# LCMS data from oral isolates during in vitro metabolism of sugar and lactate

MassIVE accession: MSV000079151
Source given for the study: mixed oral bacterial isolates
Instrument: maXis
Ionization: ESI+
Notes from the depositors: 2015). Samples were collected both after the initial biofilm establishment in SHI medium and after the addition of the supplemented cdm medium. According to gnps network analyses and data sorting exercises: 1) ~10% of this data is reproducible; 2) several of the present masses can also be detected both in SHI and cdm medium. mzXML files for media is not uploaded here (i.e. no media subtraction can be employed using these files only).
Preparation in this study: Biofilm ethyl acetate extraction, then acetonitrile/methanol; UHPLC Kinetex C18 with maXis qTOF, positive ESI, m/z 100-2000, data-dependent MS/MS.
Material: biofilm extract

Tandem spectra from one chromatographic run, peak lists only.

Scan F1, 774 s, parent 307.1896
strong (>30%): 305.1582
medium (5-30%): 305.3098 127.1146 267.1136 151.9485 305.2372 162.0857 208.0729 255.1543 177.1636 248.1848 177.0763 155.0716 200.2534 275.2715 185.0906 111.0781
weak (<5%): 237.1914 281.0738 214.8459 303.2275

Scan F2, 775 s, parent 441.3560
strong (>30%): 441.3539
medium (5-30%): 439.3208 200.1660 171.0623 127.1122 126.0610 347.3455 398.2068 203.0394 106.8491 409.3356 127.0629 255.2272 215.1372 400.2366 327.8245 375.2765 371.1786 135.1148 197.1204 263.9349 405.3714 326.8175 330.2008 422.3113 173.1147 423.3824 273.1152

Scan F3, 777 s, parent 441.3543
strong (>30%): 441.3515
medium (5-30%): 405.3719 306.8976 271.0562 373.3116 302.1208 158.9676 161.0422 119.0589 243.0288 399.2552 317.2431 226.9529 266.0685 269.2231 315.1857 156.1365 439.3484 291.1206 341.3093 404.1680 95.0885 301.2093 423.3828 319.8083 245.7605 239.1703 266.0977

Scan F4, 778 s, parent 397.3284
strong (>30%): 397.3259
medium (5-30%): 191.1764 158.9626 355.2222 198.1882 150.1259 200.9601 338.1084 352.8657 338.8948 320.1994 395.2329 395.3579 357.1958 383.3492 119.0827 198.9530 349.2267 271.1707 394.3333 363.3272 310.3445 331.1880 141.0929 395.3007

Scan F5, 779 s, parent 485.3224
strong (>30%): 485.3223 483.3057
medium (5-30%): 344.1665 248.0625 483.5416 200.8615 329.1711 431.3097 303.1130 315.1571 189.0200 306.9217 482.5262 155.1359 355.1883 319.1055 343.1514 166.9788 483.3781 195.1326 346.1683 167.1022 305.1654 259.0749 153.0630 431.2395 469.1380 204.0633

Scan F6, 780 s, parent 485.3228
strong (>30%): 485.3244 483.3073
medium (5-30%): 175.0151 231.0692 411.2590 483.3730 329.1744 298.1633 412.2696 190.0263 330.1810 368.8269 195.1382 317.0056 158.9653 206.0988 249.1030 355.2032 156.1030 347.1898 177.1291 193.0215 349.3379 189.0055 417.3014 177.0921 196.1392 370.2103

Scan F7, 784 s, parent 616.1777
strong (>30%): 616.1783
medium (5-30%): 558.1700 557.1616 556.1890 233.1280 614.1783 173.0857 498.1830 132.1026 221.1892 596.4817 261.1627 452.8898 556.4094 172.1147 151.0727 614.2411 542.1805 613.4008 447.8946 578.5450 173.1281 349.2346 110.1040 457.3258 217.1133 343.3121 150.1281

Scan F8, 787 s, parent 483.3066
strong (>30%): 483.3065 480.5172
medium (5-30%): 481.5194 149.0214 175.0127 256.2596 150.0235 286.1317 194.2143 173.0766 256.3110 285.2245 209.1952 449.3964 480.4124 216.0827 88.0509 481.3615 375.1758 189.0189 236.9001 398.0794 479.2236 139.0879 189.1200 198.1990 264.2712 216.9193

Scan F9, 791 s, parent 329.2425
strong (>30%): 329.2427
medium (5-30%): 124.0856 298.1193 212.1390 226.1423 230.1418 166.1325 295.1644 311.1713 310.3098 207.1256 221.1330 152.1497 327.3035 262.1499 284.1771 327.3862 165.1156 313.2936 286.3176 90.9777 291.1548 123.9431 326.0854

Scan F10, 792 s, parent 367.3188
strong (>30%): 367.3188
medium (5-30%): 365.2970 161.1328 107.0870 247.2402 134.0980 109.1016 149.1364 348.1432 207.2081 193.1884 257.2263 233.2238 291.1074 163.1456 229.1958 166.1633 259.2425 133.1053 108.0837 297.1350 340.9624 95.0849 109.1300 121.1089 173.1385 365.1586 365.1878

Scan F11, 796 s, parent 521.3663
strong (>30%): 130.1568 177.1077 167.1020 518.8887 519.3995 188.1044 254.1447 393.2394 102.0644 242.2819 133.0898 250.2524 252.8821 320.6827 200.9484 279.0339 311.2981 446.3211 243.1522 331.3104 247.1956 271.3150 314.2399 362.2096 384.2209 519.4913 184.0693 298.3415

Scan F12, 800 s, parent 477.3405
strong (>30%): 291.1205 459.3011 141.1590 352.2012 166.0938 444.3081 176.1120 475.3687 129.9883 188.0993 461.2916 369.0523 397.9413 229.0781 393.3228 241.1573 403.2241 184.8850 229.2316 343.1753 393.2953 133.0936 351.7014 217.1012 437.2422 474.3367 440.4155 475.2997

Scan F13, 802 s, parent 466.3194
strong (>30%): 466.3148
medium (5-30%): 329.1893 329.6894 376.1709 455.3201 188.1010 169.1904 232.1237 177.1060 254.1422 320.3062 167.0895 456.8094 211.1196 215.1246 324.0493 166.0858 296.1965 285.1613 161.0170 419.2290 421.2503 133.0837 167.1435 298.1636 456.3311

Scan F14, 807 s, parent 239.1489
strong (>30%): 222.1780 181.1591 194.1320 198.1152 205.1075 152.1033 133.0844 110.0583 152.1376 95.0889 127.1171 224.0815 197.1015 239.1527
medium (5-30%): 160.1029 216.0018

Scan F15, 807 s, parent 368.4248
strong (>30%): 368.4262
medium (5-30%): 148.1270 366.2137 161.1322 331.0658 189.1646 260.2417 125.1413 185.8057 105.0671 230.1963 180.1827 203.8993 163.1534 249.2482 147.1187 243.2121 161.0905 203.1817 175.1535 313.2975 257.2263 287.7190 335.3332 173.9978 187.0271 196.1342
weak (<5%): 215.1787

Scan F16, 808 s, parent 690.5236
strong (>30%): 690.5229
medium (5-30%): 687.5324 687.5714 686.5723 593.9368 252.2735 361.3230 547.4716
weak (<5%): 184.0765 534.3549 688.5276 420.8927 198.1189 558.7437 150.1263 284.2722 325.2180 375.2858 412.2787 186.1258 237.1371 284.9106 687.4216 224.1383 352.3518 218.1108 240.0419 261.1183

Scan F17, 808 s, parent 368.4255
strong (>30%): 368.4252
medium (5-30%): 135.1172 191.1826 236.2440 149.1294 227.1184 198.0378 187.1551 125.1303 200.1415 113.1328 252.8675 162.1319 147.0607 338.1864 354.2051 261.2564 339.1815 105.0651 175.1484 257.2649 285.2596 311.1551 324.8990 235.2429 121.1004 136.1225 313.3049

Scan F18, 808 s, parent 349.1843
strong (>30%): 349.1841
medium (5-30%): 347.2025 295.0627 242.1255 333.2963 214.9836 347.3877 184.0745 304.2679 331.1783 213.1135 249.2579 109.1011 228.0179 347.1580 259.1656 203.0176
weak (<5%): 347.2432 198.9509 239.2018 265.9623

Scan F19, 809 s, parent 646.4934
strong (>30%): 646.4947
medium (5-30%): 218.9183 496.3296 643.5309 438.8652 180.1103 263.2451 643.4903 173.1488 476.3177 173.0756 361.1858 643.9255 135.1011 137.0653 151.1483 643.9330
weak (<5%): 428.8694 600.4495 267.1721 312.3363 443.3033 474.1898 108.0898 444.9204 266.1755 393.2088 495.8115

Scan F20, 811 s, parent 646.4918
strong (>30%): 646.4913
medium (5-30%): 644.5111 309.2855 243.1742 279.2767 362.9293 237.1453 214.1499 273.1678 158.9625 267.1589 269.2458 173.0795 601.0435 212.0720 374.2298 282.2747 507.3063 639.9160 189.0192 312.3244 217.1070 325.2668 213.1648 279.2236 465.3180 644.9749 431.2808

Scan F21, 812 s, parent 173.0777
strong (>30%): 173.0773
medium (5-30%): 142.0770 107.0630 159.0904 113.0733 160.1053 134.0495 130.0632 145.0735 161.1178 157.0833
weak (<5%): 135.1034

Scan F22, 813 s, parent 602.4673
strong (>30%): 602.4634 600.4324
medium (5-30%): 312.8993 145.1047 302.2003 600.5684 173.1557 359.2200 196.9978 243.9438 385.2706 504.3737 237.1333 254.0600 330.9276 418.4152 600.5177 224.1048 226.9559 464.8982 312.9485 267.1115 289.2344 432.2411 596.0568 600.6249 205.1127 433.2568

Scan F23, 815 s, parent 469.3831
strong (>30%): 469.3846
weak (<5%): 266.0924 303.8989 139.0763 268.0919 286.1015 316.8779 451.2527 433.2891 466.3319 227.1711 278.0946 103.0549 411.2438 466.8282 467.3652 168.0825 280.0876 284.1981 285.0265 174.1361 305.1443 363.3342 467.2707 172.1168 287.1650 405.9476 453.0450

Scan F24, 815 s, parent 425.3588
strong (>30%): 425.3577
medium (5-30%): 243.1895
weak (<5%): 233.0788 155.1382 218.9126 339.1577 287.2324 367.2248 304.2628 360.3128 107.9677 181.1198 357.1576 379.2106 287.9775 358.9519 356.9660 381.1720 405.3710 409.3513 365.2579 423.3329 343.2116 423.3042 305.3040 360.1129 360.3393 323.0545

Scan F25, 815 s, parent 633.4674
strong (>30%): 633.4699
medium (5-30%): 362.9312 283.2622 563.4827 630.5229 466.3214 631.5474 226.9536 173.0805 177.1104 484.5740 631.4877 124.1176 227.9568 265.2611 189.9439 373.0919 321.2312 215.1224 462.4193 610.4023 577.5278 215.0845 294.9412 325.2234 496.3242 299.1249 631.6395

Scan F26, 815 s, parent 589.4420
strong (>30%): 589.4425 587.5473
medium (5-30%): 587.4948 463.3052 337.1634 117.0907 188.0636 217.1009 107.9677 111.0360 281.3033 212.2050 218.0774 221.0703 363.1829 165.0908 209.1119 283.2572 391.2089 420.8904 543.4758 297.2369 173.0779 369.2543 454.1924 269.8590 180.1046 216.9200

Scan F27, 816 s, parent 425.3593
strong (>30%): 425.3610
medium (5-30%): 90.9795 363.1530 298.1533 270.1403
weak (<5%): 121.0978 265.0674 157.0958 312.8290 137.0932 185.9137 215.0820 311.2137 360.3176 173.0765 156.1330 135.0064 202.0437 369.2168 149.1314 423.2396 116.0500 384.1944 162.9906 304.2669 289.1330 406.3490 410.3945

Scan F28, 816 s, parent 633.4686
strong (>30%): 633.4700
medium (5-30%): 200.0987 150.1259 130.1584 630.5528 631.5594 158.9633 226.9527 95.0807 381.1898 348.0204 339.2939 159.1205 128.0420 129.9858 563.4555 602.5167 631.4929 487.0769 561.5789 630.4969 477.3509
weak (<5%): 567.9662 616.1799 101.0569 261.1258 364.2525 492.4530

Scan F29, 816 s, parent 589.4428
strong (>30%): 589.4442
medium (5-30%): 587.5450 226.9559 216.9198 386.1959 171.0615 464.3167 252.8668 293.2070 587.4984 556.9060 148.9809 179.1165 195.1050 407.0306 173.0766 207.1306 243.1093 587.4397 422.8880 99.0822 420.1656 522.1994 301.8410 123.0769 281.1338 399.3387 197.1457

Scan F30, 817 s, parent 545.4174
strong (>30%): 545.4147
medium (5-30%): 543.4152 299.2355 296.3094 293.1275 419.2674 184.8905 124.1290 244.1607 329.2517 218.1923 134.9995 283.2611 525.4388 106.0718 165.0886 183.1000 502.4962 171.0624 326.7100 367.2789 135.1150 252.1876 343.8534 347.1954 150.1235 165.0554 240.2291

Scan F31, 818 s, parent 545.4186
strong (>30%): 545.4194
medium (5-30%): 216.9172 186.1217 172.1095 153.1667 365.1073 338.3503 191.0393 243.9380 266.9808 184.8935 459.4201 122.0779 273.1881 429.3788 527.3782 421.2428 150.1286 399.7963 430.2834 155.0727 450.3342 543.3948 543.5786 135.0043 420.2804 433.3693 478.3120

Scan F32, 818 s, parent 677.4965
strong (>30%): 677.4952 338.3428
medium (5-30%): 200.9531 675.6542 339.3446 663.4504 495.2738 321.3167 367.2671 165.1042 289.1808 336.9246 157.1310 307.2711 169.1932 445.3028 383.3382 261.1339 541.8245 215.0853 310.2855 317.2507 616.1746 164.1451 253.1297 255.2356 554.3764 177.1745

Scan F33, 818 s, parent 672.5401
strong (>30%): 338.3385 672.5496 200.9569 655.5175
medium (5-30%): 455.3354 133.0870 603.4905 121.0685 670.3794 321.3144 339.3551 655.6375 165.0888 243.1252 148.0629 342.8667 127.9320 454.3366 669.9420 616.1942 522.1366 177.1174 502.2783 249.1131 269.0344 467.3669 529.3831 170.1461

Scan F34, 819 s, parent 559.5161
strong (>30%): 559.5163
medium (5-30%): 557.4393 556.9115 557.5153 216.9227 424.2751 232.1242 256.8147 302.2210 332.3758 453.3295 251.1406 557.5370 303.2206 191.0281 255.2316 360.9403 453.0206 122.0931 360.3061
weak (<5%): 261.1354 538.4279 95.0846 144.1126 297.3061 521.3367 294.8569 336.9291

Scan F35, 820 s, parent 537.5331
strong (>30%): 282.2801 537.5353 299.3039 281.2922
medium (5-30%): 271.1523 397.2997 283.2792 535.3988 521.5273 207.1478 172.0728 253.2527 534.3962 523.4313 308.1631 320.8604 191.1792 208.1303 253.8763 281.3254 364.3588 127.1505 273.1779 284.2892 211.2422 230.0692 243.9501 311.2453

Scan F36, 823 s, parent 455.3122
strong (>30%): 455.3102
medium (5-30%): 452.5197 453.3221 228.1405 340.2384 320.8693 449.7348 368.9573 216.9169 173.0861 310.3097 329.1624 113.1346 243.9471 453.4994 141.0883 340.9989 175.0138 140.0537 319.1333 396.1591 453.3677 441.3259 226.9485 315.1858 140.1430 288.2313 284.9198

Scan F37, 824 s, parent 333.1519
strong (>30%): 333.1541
medium (5-30%): 294.8706 270.0815 330.9965 133.0800 331.2087 129.9884 135.1081 184.8879 264.0522 277.1384 314.2900 200.9518 224.8376 289.1027 158.0766 316.2066 205.0388 301.1611

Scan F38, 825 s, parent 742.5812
strong (>30%): 742.5812 447.2957
medium (5-30%): 448.2873 740.5600 217.1014 309.2828 283.2662 200.9491 740.6520 379.2468 389.8540 175.0113 425.3043 272.1180 151.1485 309.1694 712.4860 349.2533 120.9668 123.0815 173.0785 195.1775 726.5475 150.1302 376.2022 543.3896 253.1138 452.3656

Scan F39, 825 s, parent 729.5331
strong (>30%): 309.2796 310.2831
medium (5-30%): 729.5399 592.5010 591.4950 726.5775 668.5044 121.0958 727.4880 158.9628 531.2429 173.1543 311.2829 95.0518 368.7477 685.4256 726.5306 257.1210 699.4786 413.6879 177.1124 255.1325 309.3367 363.1725 727.5764 476.3531 593.3593 189.1208

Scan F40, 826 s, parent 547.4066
strong (>30%): 547.4009 545.4151 545.5159
medium (5-30%): 380.2228 379.2145 398.2750 306.1426 323.2533 227.9635 230.0905 246.1286 200.9547 481.9183 209.1182 113.0586 210.1869 218.1103 293.1255 532.5078 116.0651 91.0953 275.1102 107.9639 495.4977 215.1376 216.9351 343.8647 158.9652

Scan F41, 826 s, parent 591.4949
strong (>30%): 589.4413
medium (5-30%): 387.1675 591.4955 374.1746 386.1835 421.1565 107.9680 184.1103 588.5508 173.0735 156.0735 251.1849 381.7787 557.9061 218.1015 151.1288 226.9519 388.1955 589.3515 589.8867 309.2881 199.0906 216.9283 231.1713 261.1320 308.1145 184.8841 375.1733

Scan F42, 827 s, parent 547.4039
strong (>30%): 547.4066
medium (5-30%): 545.4141 544.5014 379.2158 226.9467 541.3929 321.3279 269.2132 212.0344 110.1039 425.1063 545.5137 333.0572 101.0748 322.2693 441.3045 221.1444 380.2317 446.4477 545.4504 279.0642 346.8641 543.6711 208.9024 173.0781 243.9375 413.0888 130.1651

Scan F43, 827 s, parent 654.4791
strong (>30%): 654.4810 486.2940
medium (5-30%): 487.3190 294.9338 619.5628 579.3597 468.9616 279.2236 215.9983 487.3044 234.1760 238.1413 511.3217 596.3739 331.3289 132.9079 312.0873 379.8307 291.1831 509.8438 175.1320 184.8850 244.9414 509.2739 459.2486 466.3221 211.0311 368.3232

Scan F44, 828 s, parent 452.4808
strong (>30%): 452.4815
medium (5-30%): 284.2957 317.0835 128.1099 239.0164 178.0909 275.2384 384.0500 383.0805 317.2004 268.1508 243.0689 377.3166 217.0953 364.3509 439.4398 286.9128 319.8930 379.2692 450.2825 228.2323 324.3389 407.3297 311.1258 449.3718 405.3475 342.9800 114.0923

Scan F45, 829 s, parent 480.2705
strong (>30%): 312.0837 278.0990 480.2688 280.0941 314.0836 268.0974 267.1135 477.3145 311.2907 203.1812 142.0888 216.0919
medium (5-30%): 239.0780 107.0876 130.1538 296.2853 478.3285 183.0919 326.1137 226.9438 132.0293 192.9009 217.1071 266.0966 216.9231 228.9819 252.1149 267.0908

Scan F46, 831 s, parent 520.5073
strong (>30%): 264.2679 518.3688 107.9681 482.3554 280.1752 233.0433 298.1539 271.1582 294.9360 320.1823 281.0344 282.2889 323.0487 463.2889 345.1898 484.8648 506.5200 511.0580 308.3347 200.9465 268.9367 434.3591 505.2949 228.9734 252.2702 479.3824 240.2635 409.3690

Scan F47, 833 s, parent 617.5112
strong (>30%): 617.5123 615.4954 173.0770
medium (5-30%): 557.1647 256.2294 560.5062 345.2539 287.1999 284.2697 111.0386 201.0536 498.1481 283.9748 615.5860 359.2507 474.1995 503.9552 159.1134 200.9521 559.1801 283.2851 289.9962 600.5921 227.0942 412.8597 129.9841 205.1929 209.0524

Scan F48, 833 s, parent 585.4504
strong (>30%): 585.4504
medium (5-30%): 386.1784 583.4050 389.2484 136.1107 243.9351 150.1272 285.2358 385.1600 226.9499 157.1001 107.9694 340.2327 420.1667 583.8990 279.0982 266.1761 420.7943 419.1642 228.0899 339.2910 506.3948 179.1382 298.0956 332.1192 384.3433 159.1134 196.8727

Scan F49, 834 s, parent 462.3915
strong (>30%): 462.3943
medium (5-30%): 158.9655 111.0827 459.4545 299.2637 376.1514 299.0609 125.0657 362.1657 299.1193 421.1288 403.1025 422.1983 460.4278 319.2653 419.1729 265.1817 302.2493 231.1081 415.2463 156.0415 273.1489 231.9733 326.3192 430.3166 460.2986 107.0859 417.9446

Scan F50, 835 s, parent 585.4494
strong (>30%): 585.4543 150.1253
medium (5-30%): 537.5378 583.4069 427.8002 313.2053 144.0768 284.9129 419.1489 583.4730 166.0888 111.1158 252.1718 331.7273 233.1885 215.1450 442.8044 157.1207 165.0911 360.1701 389.2452 250.1976 567.4072 298.3215 582.4086 136.0571 152.1397 377.2086

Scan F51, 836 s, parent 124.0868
strong (>30%): 124.0858 122.0940
medium (5-30%): 120.0806 107.0733 121.9701 122.1150 108.0774 110.8747 86.9410 112.9634 107.0589
